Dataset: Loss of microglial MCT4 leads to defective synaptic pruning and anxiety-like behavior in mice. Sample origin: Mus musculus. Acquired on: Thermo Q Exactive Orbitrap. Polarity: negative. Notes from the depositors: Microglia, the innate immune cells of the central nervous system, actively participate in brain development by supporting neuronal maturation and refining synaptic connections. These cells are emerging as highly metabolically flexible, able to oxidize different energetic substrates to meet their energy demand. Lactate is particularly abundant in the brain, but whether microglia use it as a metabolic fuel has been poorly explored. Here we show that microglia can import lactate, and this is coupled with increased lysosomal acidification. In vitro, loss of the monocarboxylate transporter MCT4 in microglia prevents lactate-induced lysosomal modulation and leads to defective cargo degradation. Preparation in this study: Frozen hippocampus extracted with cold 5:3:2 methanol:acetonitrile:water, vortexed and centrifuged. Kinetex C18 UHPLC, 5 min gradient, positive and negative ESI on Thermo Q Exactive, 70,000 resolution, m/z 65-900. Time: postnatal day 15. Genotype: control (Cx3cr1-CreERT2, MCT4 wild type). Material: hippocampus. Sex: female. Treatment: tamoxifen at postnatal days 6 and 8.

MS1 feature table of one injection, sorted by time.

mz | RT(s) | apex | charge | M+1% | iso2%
120.019 | 178 | 8.0e4 | - | - | -
147.030 | 178 | 6.9e4 | - | - | -
124.014 | 178 | 5.8e4 | - | - | -
117.019 | 178 | 4.7e4 | - | - | -
141.019 | 178 | 4.6e4 | - | - | -
159.030 | 178 | 3.1e4 | - | - | -
143.035 | 178 | 3.0e4 | - | - | -
133.014 | 178 | 2.7e4 | - | - | -
792.542 | 178 | 1.0e4 | - | - | -
377.236 | 178 | 6.2e4 | - | - | -
317.225 | 178 | 2.2e4 | - | - | -
106.036 | 178 | 1.6e4 | - | - | -
213.076 | 178 | 4.4e3 | - | - | -
327.254 | 179 | 2.1e4 | - | - | -
443.355 | 179 | 1.9e4 | - | - | -
116.933 | 179 | 1.2e4 | - | - | -
116.923 | 179 | 8.5e3 | - | - | -
419.151 | 179 | 6.6e3 | - | - | -
298.156 | 179 | 5.9e3 | - | - | -
74.023 | 179 | 5.8e3 | - | - | -
121.028 | 179 | 5.0e4 | - | - | -
389.283 | 179 | 4.8e4 | 1 | 24 | -
112.986 | 179 | 7.2e3 | - | - | -
115.002 | 179 | 6.7e3 | - | - | -
539.325 | 179 | 6.5e3 | - | - | -
331.139 | 179 | 6.1e3 | - | - | -
485.271 | 179 | 6.1e3 | - | - | -
199.097 | 179 | 5.8e3 | - | - | -
579.357 | 179 | 5.7e3 | - | - | -
125.059 | 179 | 5.7e3 | - | - | -
273.134 | 179 | 5.6e3 | - | - | -
227.041 | 179 | 5.0e3 | - | - | -
239.059 | 179 | 5.0e3 | - | - | -
143.106 | 179 | 4.9e3 | - | - | -
793.534 | 180 | 6.7e3 | - | - | -
765.524 | 180 | 5.5e3 | - | - | -
369.258 | 180 | 4.6e3 | - | - | -
462.351 | 180 | 4.5e3 | - | - | -
307.264 | 182 | 6.6e4 | 1 | 19 | -
155.022 | 182 | 6.6e3 | - | - | -
117.019 | 182 | 6.3e4 | - | - | -
141.019 | 182 | 5.5e4 | - | - | -
132.019 | 182 | 4.1e4 | - | - | -
103.016 | 182 | 2.8e4 | - | - | -
142.015 | 182 | 2.2e4 | - | - | -
175.025 | 182 | 9.2e3 | - | - | -
128.024 | 182 | 8.7e3 | - | - | -
114.008 | 182 | 7.6e3 | - | - | -
91.012 | 182 | 6.9e3 | - | - | -
166.015 | 182 | 6.8e3 | - | - | -
123.038 | 182 | 6.7e3 | - | - | -
72.991 | 182 | 6.1e3 | - | - | -
149.993 | 182 | 5.9e3 | - | - | -
194.046 | 182 | 5.6e3 | - | - | -
121.022 | 182 | 5.5e3 | - | - | -
110.974 | 182 | 4.5e3 | - | - | -
93.019 | 183 | 1.5e4 | - | - | -
417.322 | 183 | 1.3e4 | - | - | -
160.014 | 183 | 8.1e3 | - | - | -
106.016 | 183 | 7.1e3 | - | - | -
119.043 | 183 | 7.0e3 | - | - | -
212.057 | 183 | 6.8e3 | - | - | -
222.120 | 183 | 6.7e3 | - | - | -
107.995 | 183 | 6.3e3 | - | - | -
96.019 | 183 | 6.0e3 | - | - | -
113.034 | 183 | 5.7e3 | - | - | -
251.105 | 183 | 5.2e3 | - | - | -
166.061 | 183 | 4.7e3 | - | - | -
197.046 | 183 | 4.5e3 | - | - | -
369.258 | 183 | 6.4e3 | - | - | -
185.057 | 184 | 9.3e3 | - | - | -
169.038 | 184 | 8.0e3 | - | - | -
238.084 | 184 | 6.5e3 | - | - | -
106.044 | 184 | 6.4e3 | - | - | -
171.041 | 184 | 5.7e3 | - | - | -
228.088 | 184 | 4.4e3 | - | - | -
125.899 | 185 | 1.2e4 | - | - | -
257.103 | 185 | 7.6e3 | - | - | -
157.086 | 185 | 5.7e3 | - | - | -
171.138 | 185 | 5.4e3 | - | - | -
172.957 | 185 | 5.2e3 | - | - | -
269.248 | 185 | 9.6e4 | 1 | 16 | -
121.028 | 185 | 5.0e4 | - | - | -
392.284 | 185 | 3.4e4 | - | - | -
392.319 | 185 | 1.1e4 | - | - | -
236.096 | 185 | 1.1e4 | - | - | -
768.513 | 185 | 8.0e3 | - | - | -
844.547 | 185 | 7.2e3 | - | - | -
156.000 | 185 | 6.7e3 | - | - | -
85.028 | 185 | 6.6e3 | - | - | -
704.568 | 185 | 6.4e3 | - | - | -
688.580 | 185 | 6.3e3 | - | - | -
165.019 | 185 | 6.3e3 | - | - | -
521.390 | 185 | 6.2e3 | - | - | -
267.143 | 185 | 6.0e3 | - | - | -
164.020 | 185 | 5.6e3 | - | - | -
132.953 | 185 | 5.4e3 | - | - | -
221.103 | 185 | 4.9e3 | - | - | -
227.041 | 185 | 4.8e3 | - | - | -
213.076 | 185 | 4.8e3 | - | - | -
97.578 | 185 | 4.8e3 | - | - | -
221.066 | 185 | 4.7e3 | - | - | -
289.129 | 185 | 4.7e3 | - | - | -
213.149 | 185 | 4.4e3 | - | - | -
701.538 | 185 | 4.2e3 | - | - | -
325.184 | 186 | 7.7e4 | - | - | -
536.380 | 186 | 2.3e4 | 1 | 41 | -
97.328 | 186 | 1.7e4 | - | - | -
589.335 | 186 | 1.2e4 | - | - | -
441.262 | 186 | 1.0e4 | - | - | -
306.200 | 186 | 9.1e3 | - | - | -
367.214 | 186 | 8.1e3 | - | - | -
239.092 | 186 | 7.7e3 | - | - | -
680.549 | 186 | 7.5e3 | - | - | -
773.532 | 186 | 7.1e3 | - | - | -
419.151 | 186 | 6.9e3 | - | - | -
273.134 | 186 | 6.9e3 | - | - | -
403.288 | 186 | 6.2e3 | - | - | -
330.291 | 186 | 6.2e3 | - | - | -
136.990 | 186 | 5.9e3 | - | - | -
307.194 | 186 | 5.6e3 | - | - | -
227.092 | 186 | 5.5e3 | - | - | -
197.082 | 186 | 5.4e3 | - | - | -
595.373 | 186 | 5.3e3 | - | - | -
313.165 | 186 | 5.3e3 | - | - | -
297.243 | 186 | 5.3e3 | - | - | -
115.075 | 186 | 5.1e3 | - | - | -
271.119 | 186 | 4.9e3 | - | - | -
611.329 | 186 | 4.8e3 | - | - | -
127.075 | 186 | 4.7e3 | - | - | -
790.565 | 186 | 1.2e4 | - | - | -
751.546 | 186 | 6.3e3 | - | - | -
127.896 | 186 | 5.5e3 | - | - | -
221.081 | 186 | 4.3e3 | - | - | -
116.933 | 187 | 1.1e4 | - | - | -
125.899 | 188 | 1.2e4 | - | - | -
132.006 | 189 | 1.1e4 | - | - | -
139.025 | 189 | 5.0e3 | - | - | -
94.011 | 189 | 4.9e3 | - | - | -
117.044 | 189 | 4.6e3 | - | - | -
393.277 | 189 | 4.3e4 | 1 | 23 | -
214.036 | 190 | 7.1e3 | - | - | -
117.027 | 190 | 6.8e3 | - | - | -
135.038 | 190 | 6.4e3 | - | - | -
170.010 | 190 | 6.3e3 | - | - | -
174.066 | 190 | 5.9e3 | - | - | -
269.248 | 191 | 8.0e4 | 1 | 19 | -
121.028 | 191 | 5.2e4 | - | - | -
142.015 | 191 | 4.9e4 | - | - | -
128.011 | 191 | 3.2e4 | - | - | -
140.024 | 191 | 2.3e4 | - | - | -
169.038 | 191 | 1.5e4 | - | - | -
154.027 | 191 | 1.5e4 | - | - | -
194.046 | 191 | 1.4e4 | - | - | -
197.046 | 191 | 1.2e4 | - | - | -
221.058 | 191 | 9.5e3 | - | - | -
237.053 | 191 | 8.8e3 | - | - | -
224.068 | 191 | 8.6e3 | - | - | -
145.998 | 191 | 8.3e3 | - | - | -
174.030 | 191 | 7.5e3 | - | - | -
156.019 | 191 | 6.7e3 | - | - | -
223.037 | 191 | 6.6e3 | - | - | -
195.066 | 191 | 6.5e3 | - | - | -
158.022 | 191 | 6.5e3 | - | - | -
99.044 | 191 | 6.5e3 | - | - | -
240.076 | 191 | 6.4e3 | - | - | -
222.053 | 191 | 6.2e3 | - | - | -
169.026 | 191 | 6.0e3 | - | - | -
201.041 | 191 | 5.9e3 | - | - | -
118.014 | 191 | 5.4e3 | - | - | -
235.073 | 191 | 6.6e3 | - | - | -
116.971 | 191 | 5.2e3 | - | - | -
225.052 | 192 | 9.9e3 | - | - | -
172.050 | 192 | 7.2e3 | - | - | -
161.046 | 192 | 5.1e4 | - | - | -
148.050 | 192 | 4.8e4 | - | - | -
146.035 | 192 | 4.3e4 | - | - | -
184.062 | 192 | 4.3e4 | - | - | -
116.933 | 192 | 1.3e4 | - | - | -
140.045 | 192 | 9.1e3 | - | - | -
172.070 | 192 | 8.2e3 | - | - | -
201.052 | 192 | 4.8e3 | - | - | -
612.385 | 192 | 4.0e3 | - | - | -
100.998 | 193 | 8.9e4 | - | - | -
80.000 | 193 | 6.8e4 | - | - | -
97.003 | 193 | 6.0e4 | - | - | -
170.046 | 193 | 5.9e4 | - | - | -
103.016 | 193 | 4.4e4 | - | - | -
149.046 | 193 | 4.3e4 | - | - | -
174.041 | 193 | 4.3e4 | - | - | -
186.041 | 193 | 3.9e4 | - | - | -
163.025 | 193 | 3.8e4 | - | - | -
182.046 | 193 | 3.8e4 | - | - | -
136.014 | 193 | 3.0e4 | - | - | -
172.025 | 193 | 2.5e4 | - | - | -
98.011 | 193 | 2.4e4 | - | - | -
134.071 | 193 | 2.3e4 | - | - | -
151.025 | 193 | 1.8e4 | - | - | -
67.029 | 193 | 1.6e4 | - | - | -
212.093 | 193 | 1.6e4 | - | - | -
176.057 | 193 | 1.4e4 | - | - | -
82.016 | 193 | 1.4e4 | - | - | -
148.025 | 193 | 1.4e4 | - | - | -
105.032 | 193 | 1.4e4 | - | - | -
104.011 | 193 | 1.3e4 | - | - | -
164.045 | 193 | 1.3e4 | - | - | -
109.998 | 193 | 1.3e4 | - | - | -
146.022 | 193 | 1.3e4 | - | - | -
119.047 | 193 | 1.1e4 | - | - | -
152.045 | 193 | 1.1e4 | - | - | -
155.022 | 193 | 1.1e4 | - | - | -
81.044 | 193 | 1.1e4 | - | - | -
72.991 | 193 | 1.0e4 | - | - | -
121.022 | 193 | 9.8e3 | - | - | -
126.029 | 193 | 9.5e3 | - | - | -
251.105 | 193 | 8.8e3 | - | - | -
151.061 | 193 | 8.6e3 | - | - | -
266.116 | 193 | 8.5e3 | - | - | -
99.990 | 193 | 7.8e3 | - | - | -
210.041 | 193 | 7.7e3 | - | - | -
215.068 | 193 | 7.6e3 | - | - | -
115.029 | 193 | 7.5e3 | - | - | -
211.037 | 193 | 7.5e3 | - | - | -
105.008 | 193 | 7.5e3 | - | - | -
66.016 | 193 | 7.4e3 | - | - | -
239.068 | 193 | 7.1e3 | - | - | -
84.019 | 193 | 6.9e3 | - | - | -
133.027 | 193 | 6.6e3 | - | - | -
179.056 | 193 | 6.5e3 | - | - | -
145.038 | 193 | 6.5e3 | - | - | -
193.072 | 193 | 6.4e3 | - | - | -
160.038 | 193 | 6.4e3 | - | - | -
176.045 | 193 | 5.9e3 | - | - | -
188.020 | 193 | 5.9e3 | - | - | -
189.088 | 193 | 4.8e3 | - | - | -
171.041 | 193 | 8.7e3 | - | - | -
229.084 | 193 | 8.3e3 | - | - | -
154.040 | 193 | 7.7e3 | - | - | -
295.264 | 193 | 7.2e3 | - | - | -
814.539 | 194 | 1.6e4 | 1 | 56 | -
134.058 | 194 | 1.6e4 | - | - | -
306.200 | 194 | 9.2e3 | - | - | -
160.070 | 194 | 7.3e3 | - | - | -
191.056 | 194 | 7.0e3 | - | - | -
132.953 | 194 | 6.0e3 | - | - | -
389.267 | 194 | 6.0e3 | - | - | -
362.286 | 194 | 9.0e3 | - | - | -
537.382 | 194 | 6.9e3 | - | - | -
243.099 | 195 | 7.2e3 | - | - | -
92.032 | 195 | 6.3e3 | - | - | -
252.100 | 195 | 1.9e4 | - | - | -
183.067 | 195 | 1.9e4 | - | - | -
119.060 | 195 | 1.5e4 | - | - | -
390.285 | 195 | 9.5e3 | - | - | -
213.015 | 195 | 8.9e3 | - | - | -
224.093 | 195 | 8.8e3 | - | - | -
173.057 | 195 | 7.8e3 | - | - | -
264.100 | 195 | 7.6e3 | - | - | -
74.023 | 195 | 6.6e3 | - | - | -
122.054 | 195 | 6.4e3 | - | - | -
125.059 | 195 | 6.0e3 | - | - | -
307.194 | 195 | 5.3e3 | - | - | -
121.028 | 196 | 5.3e4 | - | - | -
116.933 | 196 | 1.6e4 | - | - | -
108.032 | 196 | 7.5e3 | - | - | -
112.986 | 196 | 6.6e3 | - | - | -
485.271 | 196 | 6.1e3 | - | - | -
765.525 | 196 | 5.9e3 | - | - | -
313.164 | 196 | 5.3e3 | - | - | -
125.899 | 196 | 1.4e4 | - | - | -
110.043 | 196 | 5.8e3 | - | - | -
110.974 | 196 | 5.4e3 | - | - | -
389.350 | 196 | 5.1e3 | - | - | -
77.013 | 198 | 5.4e3 | - | - | -
94.003 | 199 | 4.3e4 | - | - | -
102.008 | 199 | 3.2e4 | - | - | -
120.043 | 199 | 1.1e4 | - | - | -
80.915 | 199 | 8.2e3 | - | - | -
127.000 | 199 | 5.6e3 | - | - | -
122.071 | 199 | 5.4e3 | - | - | -
125.898 | 200 | 1.6e4 | - | - | -
427.321 | 200 | 6.6e3 | - | - | -
172.957 | 201 | 4.9e3 | - | - | -
202.072 | 201 | 1.6e4 | - | - | -
116.924 | 202 | 1.8e4 | - | - | -
137.045 | 202 | 1.6e4 | - | - | -
162.041 | 202 | 1.6e4 | - | - | -
177.041 | 202 | 1.3e4 | - | - | -
227.068 | 202 | 1.1e4 | - | - | -
210.041 | 202 | 9.7e3 | - | - | -
146.022 | 202 | 9.5e3 | - | - | -
215.068 | 202 | 8.3e3 | - | - | -
201.041 | 202 | 7.6e3 | - | - | -
239.068 | 202 | 7.4e3 | - | - | -
145.038 | 202 | 7.0e3 | - | - | -
251.105 | 202 | 6.9e3 | - | - | -
167.020 | 202 | 6.6e3 | - | - | -
204.052 | 202 | 6.3e3 | - | - | -
223.037 | 202 | 6.2e3 | - | - | -
236.069 | 202 | 5.7e3 | - | - | -
173.033 | 202 | 5.7e3 | - | - | -
170.035 | 202 | 5.0e3 | - | - | -
155.035 | 202 | 5.9e4 | - | - | -
196.062 | 202 | 2.7e4 | - | - | -
168.030 | 202 | 2.5e4 | - | - | -
158.035 | 202 | 2.4e4 | - | - | -
157.014 | 202 | 2.0e4 | - | - | -
184.025 | 202 | 1.6e4 | - | - | -
160.025 | 202 | 1.6e4 | - | - | -
183.041 | 202 | 1.3e4 | - | - | -
207.042 | 202 | 1.2e4 | - | - | -
199.036 | 202 | 1.1e4 | - | - | -
145.027 | 202 | 9.3e3 | - | - | -
187.025 | 202 | 6.8e3 | - | - | -
121.028 | 203 | 4.9e4 | - | - | -
142.040 | 203 | 3.9e4 | - | - | -
200.057 | 203 | 2.3e4 | - | - | -
198.041 | 203 | 2.2e4 | - | - | -
223.073 | 203 | 1.7e4 | - | - | -
169.014 | 203 | 1.5e4 | - | - | -
208.062 | 203 | 1.0e4 | - | - | -
225.052 | 203 | 9.2e3 | - | - | -
187.081 | 203 | 7.9e3 | - | - | -
197.046 | 203 | 7.8e3 | - | - | -
214.036 | 203 | 7.2e3 | - | - | -
154.040 | 203 | 7.1e3 | - | - | -
226.073 | 203 | 6.1e3 | - | - | -
235.073 | 203 | 6.1e3 | - | - | -
156.019 | 203 | 5.9e3 | - | - | -
187.097 | 203 | 5.2e3 | - | - | -
214.109 | 203 | 5.0e3 | - | - | -
227.040 | 203 | 6.2e3 | - | - | -
311.168 | 204 | 9.4e4 | 1 | 21 | -
297.153 | 204 | 4.1e4 | - | - | -
340.203 | 204 | 1.1e4 | - | - | -
257.103 | 204 | 9.3e3 | - | - | -
791.567 | 204 | 8.8e3 | - | - | -
537.382 | 204 | 8.7e3 | - | - | -
241.108 | 204 | 7.4e3 | - | - | -
125.059 | 204 | 6.7e3 | - | - | -
149.993 | 204 | 6.6e3 | - | - | -
768.546 | 204 | 6.0e3 | - | - | -
124.050 | 205 | 8.7e4 | - | - | -
186.077 | 205 | 7.1e4 | - | - | -
121.028 | 205 | 5.8e4 | - | - | -
163.061 | 205 | 5.8e4 | - | - | -
136.050 | 205 | 5.4e4 | - | - | -
82.028 | 205 | 4.4e4 | - | - | -
225.089 | 205 | 3.8e4 | - | - | -
138.066 | 205 | 3.6e4 | - | - | -
180.033 | 205 | 3.3e4 | - | - | -
96.055 | 205 | 3.2e4 | - | - | -
146.071 | 205 | 3.2e4 | - | - | -
135.970 | 205 | 3.1e4 | - | - | -
150.066 | 205 | 3.1e4 | - | - | -
200.093 | 205 | 3.0e4 | - | - | -
125.899 | 205 | 2.8e4 | - | - | -
168.988 | 205 | 2.6e4 | - | - | -
211.073 | 205 | 2.4e4 | - | - | -
160.062 | 205 | 2.3e4 | - | - | -
174.077 | 205 | 2.3e4 | - | - | -
80.024 | 205 | 2.3e4 | - | - | -
108.055 | 205 | 2.0e4 | - | - | -
177.077 | 205 | 1.9e4 | - | - | -
165.077 | 205 | 1.6e4 | - | - | -
187.073 | 205 | 1.5e4 | - | - | -
239.104 | 205 | 1.4e4 | - | - | -
162.077 | 205 | 1.4e4 | - | - | -
214.073 | 205 | 1.2e4 | - | - | -
116.923 | 205 | 1.1e4 | - | - | -
178.061 | 205 | 1.0e4 | - | - | -
240.100 | 205 | 1.0e4 | - | - | -
451.324 | 205 | 9.3e3 | - | - | -
204.088 | 205 | 9.1e3 | - | - | -
255.087 | 205 | 8.9e3 | - | - | -
78.917 | 205 | 8.4e3 | - | - | -
191.056 | 205 | 8.3e3 | - | - | -
241.084 | 205 | 7.7e3 | - | - | -
84.019 | 205 | 7.0e3 | - | - | -
122.071 | 205 | 6.8e3 | - | - | -
108.032 | 205 | 5.9e3 | - | - | -
112.014 | 205 | 5.5e3 | - | - | -
121.039 | 205 | 2.1e4 | - | - | -
185.057 | 205 | 1.2e4 | - | - | -
227.092 | 205 | 6.1e3 | - | - | -
169.086 | 205 | 6.0e3 | - | - | -
176.093 | 205 | 4.8e3 | - | - | -
113.034 | 205 | 4.4e3 | - | - | -
128.011 | 206 | 1.6e4 | - | - | -
222.120 | 206 | 8.3e3 | - | - | -
240.076 | 206 | 7.1e3 | - | - | -
298.156 | 207 | 8.9e3 | - | - | -
407.265 | 207 | 7.2e3 | - | - | -
121.028 | 207 | 5.4e4 | - | - | -
103.016 | 207 | 2.6e4 | - | - | -
267.143 | 207 | 5.4e3 | - | - | -
125.899 | 208 | 2.8e4 | - | - | -
587.339 | 208 | 2.7e4 | - | - | -
723.516 | 208 | 9.8e3 | - | - | -
755.526 | 208 | 6.8e3 | - | - | -
